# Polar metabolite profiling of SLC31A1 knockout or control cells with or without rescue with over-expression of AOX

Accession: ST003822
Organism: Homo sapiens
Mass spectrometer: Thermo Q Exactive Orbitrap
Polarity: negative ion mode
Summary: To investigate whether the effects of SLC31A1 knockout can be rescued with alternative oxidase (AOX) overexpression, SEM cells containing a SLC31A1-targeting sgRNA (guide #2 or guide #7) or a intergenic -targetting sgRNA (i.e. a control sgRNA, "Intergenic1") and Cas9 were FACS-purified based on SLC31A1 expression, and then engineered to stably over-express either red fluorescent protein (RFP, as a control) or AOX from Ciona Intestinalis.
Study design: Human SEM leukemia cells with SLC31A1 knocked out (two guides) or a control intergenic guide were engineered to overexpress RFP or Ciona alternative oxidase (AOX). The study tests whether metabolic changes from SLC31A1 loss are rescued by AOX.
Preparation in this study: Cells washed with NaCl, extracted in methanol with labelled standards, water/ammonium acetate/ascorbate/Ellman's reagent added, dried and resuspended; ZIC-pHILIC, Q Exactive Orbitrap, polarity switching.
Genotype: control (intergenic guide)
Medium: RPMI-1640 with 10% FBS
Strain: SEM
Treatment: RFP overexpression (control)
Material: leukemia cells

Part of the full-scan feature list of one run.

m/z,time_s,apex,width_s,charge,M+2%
178.060,844,1.3e5,23,-,-
170.010,844,7.5e4,168,-,-
214.000,846,1.9e5,59,-,-
235.079,846,8.5e4,26,-,-
369.199,846,7.8e4,15,-,-
183.113,848,7.1e5,23,-,-
131.083,848,6.2e5,22,-,-
138.094,848,1.4e5,23,-,-
156.078,848,6.6e4,23,-,-
195.087,849,2.6e5,26,1,-
205.095,849,7.5e4,23,-,-
116.929,855,2.7e5,85,-,-
257.982,861,8.9e4,5,-,-
507.064,867,1.2e5,34,1,-
373.042,872,1.1e5,12,1,-
194.906,874,2.3e5,112,-,-
417.069,874,1.4e5,96,-,-
254.982,874,9.3e4,14,-,-
301.021,874,7.3e4,35,-,-
213.982,879,2.4e5,26,1,-
127.004,882,5.0e5,14,-,-
258.921,885,1.8e5,217,-,-
129.020,886,1.0e6,124,-,-
444.948,886,1.1e5,17,1,-
238.892,888,6.9e4,17,-,-
275.041,889,1.9e5,14,1,-
198.955,894,1.2e5,283,-,-
377.037,894,8.0e4,19,1,-
289.057,896,6.7e4,14,-,-
298.914,897,8.6e4,144,-,-
127.004,899,5.2e5,28,-,-
503.049,899,1.0e5,12,1,16
379.053,899,7.3e4,12,-,-
382.966,902,8.1e4,19,-,-
228.932,903,1.8e5,3,-,-
294.904,903,1.4e5,3,-,-
268.925,903,6.6e4,5,-,-
128.036,903,6.8e5,8,-,-
257.982,907,1.9e5,3,-,-
229.000,907,1.1e5,15,-,-
141.002,908,1.4e5,17,-,-
479.069,911,1.2e5,14,-,-
335.009,911,8.4e4,14,-,-
128.036,911,7.5e5,8,-,-
336.899,913,7.2e4,56,1,-
89.025,914,5.7e5,92,-,-
334.897,917,7.1e4,5,-,-
294.904,917,7.0e4,3,-,-
128.036,919,6.7e5,6,-,-
306.986,922,9.1e5,3,1,9
257.982,922,6.9e5,3,-,-
127.004,922,5.0e5,9,-,-
259.985,922,1.6e5,3,-,-
416.947,922,8.1e4,3,-,-
276.988,922,7.6e4,3,-,-
91.022,925,4.8e5,22,-,-
363.978,927,8.8e4,19,-,-
121.030,933,3.8e5,47,-,-
406.903,934,1.5e5,115,-,-
228.932,938,2.4e5,3,-,-
294.904,938,9.2e4,3,-,-
334.897,938,9.0e4,3,-,-
127.004,941,4.3e5,8,-,-
91.022,944,4.3e5,5,-,-
80.965,948,5.3e5,36,-,-
127.004,948,3.7e5,6,-,-
213.005,950,6.7e4,39,-,-
128.036,952,7.3e5,20,-,-
91.022,952,4.5e5,12,-,-
96.970,953,3.2e5,30,-,-
172.958,959,7.2e5,221,-,-
127.004,959,4.1e5,16,-,-
154.948,959,2.7e5,211,-,-
91.022,962,4.8e5,6,-,-
533.059,964,7.5e4,20,-,-
128.036,967,7.3e5,12,-,-
173.958,975,8.8e4,190,-,-
128.036,976,6.3e5,8,-,-
232.925,976,1.3e5,136,-,-
128.036,983,6.3e5,8,-,-
91.022,983,4.6e5,14,-,-
357.011,983,7.9e4,16,-,-
328.926,986,2.2e5,131,-,-
89.025,992,5.3e5,11,-,-
121.030,992,3.7e5,19,-,-
128.036,994,7.3e5,11,-,-
80.965,994,5.4e5,61,-,-
91.022,994,4.9e5,8,-,-
127.004,994,3.7e5,9,-,-
75.009,994,3.6e5,69,-,-
166.055,994,1.1e5,375,-,-
395.969,999,2.5e5,33,-,-
396.961,999,1.4e5,30,1,-
121.030,1000,3.8e5,41,-,-
89.025,1001,5.6e5,16,1,84
96.970,1001,3.2e5,93,-,-
250.948,1014,1.6e5,134,-,-
154.960,1015,1.0e5,142,-,-
129.020,1017,7.0e5,20,-,-
127.004,1018,3.5e5,8,-,-
89.025,1023,4.8e5,34,-,-
172.971,1031,1.2e5,151,-,-
128.036,1034,6.2e5,17,-,-
127.004,1036,3.4e5,9,-,-
314.887,1037,9.8e4,133,-,-
91.022,1039,4.8e5,11,-,-
94.993,1045,2.6e5,11,-,-
354.879,1045,6.9e4,62,-,-
254.919,1047,1.1e5,82,-,-
204.914,1048,1.0e5,73,-,-
376.862,1049,6.9e4,41,1,-
244.906,1050,1.2e5,34,-,-
310.878,1050,1.0e5,17,-,-
350.871,1052,7.7e4,11,-,-
94.993,1053,2.8e5,15,-,-
127.004,1054,3.6e5,19,-,-
80.965,1056,5.5e5,39,-,-
80.012,1056,5.1e5,5,-,-
121.030,1056,4.2e5,150,-,-
99.009,1056,4.0e5,117,-,-
75.009,1056,4.0e5,26,-,-
944.030,1059,1.0e5,6,-,-
898.211,1059,6.7e4,5,-,-
82.975,1060,2.1e5,6,-,-
200.958,1060,1.0e5,10,-,-
790.078,1060,7.7e4,6,-,-
129.020,1062,6.4e5,119,-,-
96.978,1062,1.8e5,29,-,-
779.766,1062,7.4e4,6,-,-
113.036,1062,7.1e4,180,-,-
683.780,1062,6.7e4,10,-,-
120.972,1063,1.1e5,73,-,-
966.019,1063,1.0e5,7,-,-
74.962,1065,9.5e4,6,-,-
102.990,1065,7.5e4,10,-,-
334.948,1066,7.3e4,6,-,-
226.018,1066,1.1e6,63,-,-
150.963,1066,4.0e5,34,-,-
895.709,1066,2.5e5,4,-,-
931.196,1066,1.8e5,6,-,-
306.922,1066,1.7e5,6,-,-
266.929,1066,1.7e5,13,-,-
590.817,1066,1.5e5,22,-,-
101.989,1066,1.3e5,9,-,-
229.020,1066,1.1e5,9,-,-
103.028,1066,1.0e5,9,-,-
129.031,1066,9.6e4,353,-,-
230.927,1066,9.2e4,6,-,-
416.843,1066,8.5e4,7,-,-
85.752,1066,7.7e4,9,-,-
350.871,1066,7.5e4,7,-,-
82.975,1068,6.9e5,9,-,-
124.002,1068,5.3e5,12,-,-
180.927,1068,4.4e5,23,-,-
400.841,1068,2.4e5,6,-,-
79.865,1068,2.1e5,7,-,-
403.879,1068,1.4e5,23,-,-
254.930,1068,1.4e5,6,-,-
99.020,1068,1.1e5,127,-,-
354.861,1068,9.8e4,16,-,-
156.909,1068,9.2e4,17,-,-
408.857,1068,6.6e4,8,-,-
548.829,1069,2.9e5,25,-,-
182.989,1069,2.1e5,26,-,-
838.398,1069,2.0e5,6,-,-
394.852,1069,1.3e5,6,-,-
116.963,1069,1.3e5,10,-,-
228.843,1069,1.2e5,14,-,-
122.932,1069,1.1e5,10,-,-
231.943,1069,8.5e4,3,-,-
305.920,1069,7.6e4,23,-,-
228.895,1069,7.2e4,4,-,-
294.939,1070,1.7e5,29,-,-
294.932,1070,1.0e5,29,-,-
270.960,1070,8.4e4,28,-,-
184.968,1071,1.3e6,38,-,-
522.864,1071,6.3e5,22,-,-
295.406,1071,5.1e5,22,-,-
873.385,1071,4.5e5,23,-,-
633.799,1071,3.4e5,22,-,-
99.006,1071,3.2e5,28,-,-
124.972,1071,2.8e5,35,-,-
315.402,1071,2.4e5,12,-,-
873.718,1071,2.1e5,9,-,-
127.003,1071,2.1e5,6,-,-
944.029,1071,2.0e5,9,-,-
803.408,1071,1.9e5,6,-,-
707.775,1071,1.8e5,23,-,-
458.828,1071,1.8e5,17,-,-
272.947,1071,1.2e5,7,-,-
909.716,1071,1.1e5,6,-,-
222.927,1071,1.1e5,8,-,-
498.819,1071,1.0e5,20,-,-
338.931,1071,9.5e4,3,-,-
480.854,1072,8.6e5,22,-,-
468.856,1072,4.3e5,23,-,-
449.862,1072,1.9e5,22,-,-
611.816,1072,1.0e5,22,-,-
164.978,1072,1.1e6,37,-,-
269.928,1072,6.2e5,24,-,-
614.805,1072,5.7e5,19,-,-
343.898,1072,5.4e5,25,-,-
162.967,1072,5.0e5,12,-,-
246.898,1072,4.1e5,24,-,-
243.980,1072,3.9e5,26,-,-
352.863,1072,3.8e5,17,-,-
163.015,1072,2.6e5,19,-,-
392.856,1072,2.6e5,16,-,-
188.931,1072,2.5e5,18,-,-
229.023,1072,2.0e5,16,-,-
571.822,1072,1.9e5,20,-,-
860.388,1072,1.8e5,7,-,-
645.294,1072,1.5e5,16,-,-
123.004,1072,1.4e5,26,-,-
665.290,1072,1.3e5,5,-,-
76.200,1072,1.2e5,9,-,-
458.910,1072,1.2e5,9,-,-
227.022,1072,1.2e5,19,-,-
295.039,1072,1.2e5,9,-,-
417.862,1072,7.5e4,10,-,-
98.024,1072,6.8e4,7,-,-
654.792,1073,4.9e5,23,-,-
400.924,1073,2.6e5,25,-,-
334.939,1073,2.2e5,29,-,-
334.864,1073,2.1e5,28,-,-
440.924,1073,1.1e5,26,-,-
527.331,1073,9.6e4,19,-,-
190.955,1074,1.4e6,32,-,-
256.927,1074,1.3e6,28,-,-
507.836,1074,1.0e6,23,-,-
970.690,1074,6.4e5,18,-,-
505.849,1074,5.5e5,23,-,-
588.837,1074,5.3e5,23,-,-
190.944,1074,4.9e5,25,-,-
825.232,1074,4.7e5,22,-,-
408.884,1074,4.6e5,19,-,-
237.932,1074,4.4e5,22,-,-
653.799,1074,4.0e5,20,-,-
294.922,1074,3.9e5,29,1,-
91.639,1074,3.8e5,12,-,-
628.831,1074,2.9e5,20,-,-
760.760,1074,2.5e5,12,-,-
845.732,1074,2.5e5,10,-,-
363.887,1074,2.0e5,12,-,-
720.771,1074,1.9e5,13,-,-
297.915,1074,1.8e5,23,-,-
268.974,1074,1.7e5,16,-,-
840.765,1074,1.6e5,15,-,-
81.991,1074,1.6e5,18,-,-
248.895,1074,1.6e5,12,-,-
246.981,1074,1.4e5,6,-,-
139.023,1074,1.4e5,9,-,-
690.281,1074,1.1e5,6,-,-
85.752,1074,1.1e5,6,-,-
401.080,1074,1.1e5,10,-,-
285.990,1074,8.3e4,10,-,-
242.946,1074,7.5e4,7,-,-
411.885,1074,6.9e4,9,-,-
482.872,1075,1.3e6,25,-,-
336.901,1075,1.2e6,25,-,-
825.734,1075,9.8e5,22,-,-
171.961,1075,8.5e5,31,-,-
950.695,1075,7.7e5,20,-,-
666.283,1075,6.9e5,19,-,-
754.089,1075,6.8e5,26,-,-
983.679,1075,6.5e5,20,-,-
686.282,1075,5.8e5,18,2,-
772.251,1075,5.7e5,16,2,-
633.298,1075,5.6e5,16,1,-
696.776,1075,5.3e5,7,-,-
673.800,1075,5.0e5,4,-,-
145.014,1075,4.2e5,87,-,-
156.955,1075,3.5e5,22,-,-
866.726,1075,3.2e5,15,-,-
726.781,1075,3.1e5,15,-,-
335.398,1075,2.7e5,8,-,-
898.712,1075,2.6e5,9,-,-
168.962,1075,2.4e5,15,-,-
580.815,1075,2.0e5,8,-,-
172.958,1075,1.9e5,6,-,-
779.765,1075,1.9e5,16,-,-
91.638,1075,1.6e5,18,-,-
383.889,1075,1.6e5,22,-,-
229.966,1075,1.4e5,10,-,-
288.888,1075,1.4e5,17,-,-
83.726,1075,1.1e5,26,-,-
162.975,1075,1.0e5,6,-,-
559.325,1075,1.0e5,6,-,-
478.858,1075,7.9e4,32,-,-
469.854,1075,7.8e4,23,-,-
586.819,1075,7.5e4,10,-,-
574.822,1076,1.8e5,23,-,-
683.779,1076,1.6e5,13,-,-
654.303,1076,7.3e4,15,-,-
227.948,1077,1.3e6,26,-,-
877.714,1077,1.2e6,22,1,-
277.925,1077,1.1e6,25,-,-
82.975,1077,1.0e6,15,-,-
465.857,1077,9.2e5,25,-,-
402.885,1077,7.3e5,23,-,-
296.908,1077,7.1e5,24,-,-
163.994,1077,6.3e5,35,-,-
719.267,1077,6.2e5,19,-,-
244.963,1077,5.7e5,13,-,-
860.054,1077,5.6e5,19,-,-
706.785,1077,4.3e5,20,-,-
286.891,1077,3.9e5,21,-,-
792.747,1077,3.9e5,9,-,-
789.744,1077,3.1e5,12,-,-
803.074,1077,3.0e5,6,-,-
225.969,1077,2.7e5,10,-,-
698.278,1077,2.6e5,10,-,-
230.948,1077,2.5e5,7,-,-
754.423,1077,2.4e5,15,-,-
951.196,1077,2.4e5,6,-,-
454.352,1077,2.2e5,18,-,-
84.991,1077,2.1e5,28,-,-
138.999,1077,1.9e5,18,-,-
257.922,1077,1.6e5,4,-,-
694.805,1077,1.5e5,23,-,-
420.865,1077,1.4e5,19,-,-
648.121,1077,1.4e5,9,-,-
699.778,1077,1.4e5,15,-,-
100.002,1077,1.4e5,10,-,-
98.025,1077,1.3e5,12,-,-
349.390,1077,1.2e5,9,-,-
322.889,1077,1.1e5,12,-,-
237.125,1077,7.8e4,8,-,-
442.866,1078,6.7e5,22,-,-
613.302,1078,6.0e5,18,-,-
481.888,1078,4.2e5,20,-,-
560.820,1078,3.3e5,15,-,-
620.816,1078,2.6e5,13,-,-
400.814,1078,2.4e5,26,-,-
580.314,1078,2.3e5,17,-,-
600.818,1078,1.9e5,18,-,-
897.710,1078,1.1e6,20,-,-
402.873,1078,1.0e6,26,-,-
362.892,1078,9.7e5,24,-,-
296.921,1078,9.2e5,28,-,-
732.096,1078,8.6e5,13,-,-
767.420,1078,8.2e5,19,-,-
526.829,1078,7.7e5,19,1,-
683.445,1078,7.3e5,17,-,-
228.920,1078,6.0e5,29,-,-
845.231,1078,4.9e5,13,-,-
270.929,1078,4.3e5,23,-,-
895.375,1078,3.9e5,18,-,-
826.735,1078,3.9e5,23,-,-
123.971,1078,3.7e5,32,-,-
878.215,1078,3.0e5,20,-,-
567.832,1078,2.7e5,14,-,-
812.749,1078,2.4e5,16,-,-
228.947,1078,2.3e5,22,-,-
165.974,1078,2.0e5,25,-,-
311.939,1078,1.7e5,15,-,-
73.978,1078,1.7e5,10,-,-
400.655,1078,1.2e5,19,-,-
82.087,1078,1.1e5,9,-,-
87.974,1078,1.1e5,10,-,-
555.826,1078,1.0e5,19,-,-
286.975,1078,9.8e4,5,-,-
256.237,1078,9.3e4,6,-,-
579.813,1079,1.4e6,22,-,-
441.865,1079,1.2e6,26,-,-
400.912,1079,1.9e5,13,-,-
228.951,1079,1.6e5,30,-,-
646.792,1079,1.5e5,19,-,-
334.930,1079,1.4e5,28,-,-
351.963,1079,8.2e4,13,-,-
140.978,1080,1.3e6,38,-,-
312.915,1080,1.1e6,26,-,-
206.950,1080,1.1e6,32,-,-
789.410,1080,1.0e6,19,-,-
719.769,1080,8.6e5,20,-,-
560.318,1080,6.4e5,19,-,-
739.262,1080,5.5e5,18,-,-
375.923,1080,5.2e5,26,-,-
228.942,1080,4.9e5,26,-,-
508.837,1080,4.3e5,23,-,-
185.976,1080,3.9e5,29,-,-
91.640,1080,3.7e5,13,-,-
334.914,1080,2.5e5,25,-,-
825.064,1080,2.3e5,6,-,-
228.840,1080,2.3e5,15,-,-
692.786,1080,2.3e5,22,-,-
483.875,1080,1.6e5,16,-,-
387.879,1080,1.6e5,13,-,-
294.769,1080,1.5e5,16,-,-
655.293,1080,1.1e5,10,-,-
439.864,1081,8.4e4,4,-,-
272.922,1081,1.1e6,22,-,-
802.743,1081,1.1e6,22,-,-
348.889,1081,1.0e6,25,-,-
864.725,1081,7.5e5,22,-,-
484.851,1081,7.1e5,25,-,-
838.064,1081,6.8e5,15,-,-
134.973,1081,4.0e5,29,-,-
838.398,1081,2.9e5,12,-,-
334.880,1081,2.5e5,10,-,-
